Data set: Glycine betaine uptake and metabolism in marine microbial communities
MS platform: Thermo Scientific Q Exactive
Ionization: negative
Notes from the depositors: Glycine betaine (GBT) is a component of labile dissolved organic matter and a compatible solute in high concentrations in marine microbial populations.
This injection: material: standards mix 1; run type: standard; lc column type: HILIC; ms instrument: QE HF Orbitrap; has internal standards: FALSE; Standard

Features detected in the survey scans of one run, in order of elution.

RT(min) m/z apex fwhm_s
1.76 82.0287 4.7e5 5
1.76 61.0269 3.3e5 32
1.76 72.9919 2.1e5 32
1.78 87.0076 1.4e5 10
1.78 154.0866 9.3e4 13
1.78 103.0268 8.9e4 11
1.80 300.9799 2.3e5 17
1.80 228.1173 2.1e5 15
1.80 210.0592 1.7e5 40
1.81 545.1021 3.4e5 6
1.83 214.0800 1.4e5 22
1.84 68.0130 5.8e5 11
1.84 136.0507 5.7e5 5
1.84 82.0287 5.6e5 8
1.84 130.0401 5.5e5 8
1.84 105.0447 5.1e5 9
1.84 120.0557 5.1e5 8
1.84 134.0351 5.1e5 11
1.84 111.0553 4.9e5 7
1.84 81.0446 4.8e5 3
1.84 121.0509 4.7e5 4
1.84 148.0508 4.5e5 11
1.84 163.0618 4.3e5 12
1.84 124.0506 4.1e5 8
1.84 123.0554 3.8e5 12
1.84 138.0663 3.7e5 12
1.84 114.0186 3.5e5 8
1.84 99.0189 3.5e5 12
1.84 150.0665 3.5e5 9
1.84 84.0079 3.4e5 21
1.84 110.0349 3.1e5 17
1.84 290.1402 2.8e5 6
1.84 95.0240 2.4e5 22
1.84 97.0397 2.4e5 13
1.84 165.0187 1.2e5 16
1.84 165.0402 1.2e5 10
1.86 60.8696 5.5e5 9
1.87 63.9995 1.8e5 15
1.89 239.1403 1.1e5 11
1.89 184.0067 8.8e4 10
